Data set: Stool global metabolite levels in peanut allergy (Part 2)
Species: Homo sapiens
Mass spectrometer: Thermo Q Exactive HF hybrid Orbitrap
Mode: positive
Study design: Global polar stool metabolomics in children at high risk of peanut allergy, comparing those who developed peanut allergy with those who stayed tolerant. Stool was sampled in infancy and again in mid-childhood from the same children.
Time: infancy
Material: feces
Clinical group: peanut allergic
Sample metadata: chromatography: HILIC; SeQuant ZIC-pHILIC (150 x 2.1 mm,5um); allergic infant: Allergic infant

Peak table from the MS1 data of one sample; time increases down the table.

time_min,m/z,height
16.48,171.1133,3.1e5
16.48,232.1663,2.8e5
16.48,202.9219,1.7e5
16.48,163.1334,1.5e5
16.48,114.1283,1.1e5
16.51,103.1237,2.3e5
16.51,122.0715,1.5e5
16.51,144.1137,1.2e5
16.55,180.0449,2.4e5
16.55,310.1846,1.8e5
16.55,168.9465,1.8e5
16.55,214.0918,1.1e5
16.55,134.1180,1.1e5
16.57,100.0764,2.4e5
16.57,146.9808,2.3e5
16.57,310.1873,2.0e5
16.57,118.0657,2.0e5
16.57,213.0988,1.9e5
16.57,72.0816,1.6e5
16.59,121.0409,1.6e5
16.61,121.0892,1.4e5
16.64,204.1545,1.9e5
16.64,138.1207,1.6e5
16.66,90.0921,3.2e5
16.68,234.0781,3.2e5
16.68,121.0414,2.0e5
16.68,138.0627,1.9e5
16.68,163.1335,1.5e5
16.68,150.0555,1.2e5
16.70,138.0621,2.1e5
16.72,102.1033,2.2e5
16.72,205.1557,1.4e5
16.72,152.0923,1.2e5
16.74,138.0627,2.4e5
16.74,121.0899,1.8e5
16.76,138.1210,2.9e5
16.76,121.0890,2.7e5
16.78,138.1200,2.0e5
16.78,205.1539,1.1e5
16.81,147.1132,3.9e5
16.81,138.0620,2.8e5
16.81,121.0410,2.6e5
16.81,218.1510,1.1e5
16.87,138.1219,2.4e5
16.87,88.0764,1.4e5
16.87,140.0979,1.2e5
16.89,121.0888,3.1e5
16.91,265.1125,4.9e5
16.93,298.1862,4.0e5
16.93,138.1200,2.6e5
16.93,121.0902,1.1e5
16.96,91.0549,5.3e5
16.96,117.1027,4.8e5
16.96,138.0623,3.9e5
16.96,121.0412,3.6e5
16.96,203.1508,3.3e5
16.96,93.0706,1.8e5
16.96,162.9297,1.6e5
16.98,298.1884,4.2e5
16.98,163.1334,1.7e5
17.00,349.1774,2.3e5
17.00,96.9580,1.1e5
17.02,138.1208,3.7e5
17.02,121.0892,3.4e5
17.08,164.1661,1.2e5
17.11,138.1210,3.9e5
17.11,121.0894,3.8e5
17.11,144.0812,1.6e5
17.13,138.0627,3.8e5
17.13,168.9465,2.2e5
17.13,349.1809,2.1e5
17.13,171.1496,2.0e5
17.13,140.0214,1.2e5
17.15,121.0415,3.6e5
17.15,150.0554,2.4e5
17.15,300.3401,1.2e5
17.17,139.0890,1.6e5
17.19,180.0450,2.2e5
17.19,117.1029,1.5e5
17.21,180.1024,1.9e5
17.21,86.0971,1.8e5
17.21,162.9298,1.8e5
17.21,76.0764,1.5e5
17.21,103.1236,1.2e5
17.21,112.0875,1.2e5
17.23,121.0408,3.4e5
17.23,189.2064,2.3e5
17.23,150.0562,1.9e5
17.25,189.2078,1.9e5
17.25,189.1117,1.5e5
17.27,138.1212,3.4e5
17.27,121.0897,3.0e5
17.27,202.9225,1.7e5
17.27,171.1495,1.6e5
17.27,163.1333,1.6e5
17.27,163.1083,1.1e5
17.30,130.0867,3.3e5
17.30,134.1013,2.0e5
17.30,162.9297,1.8e5
17.30,190.1578,1.3e5
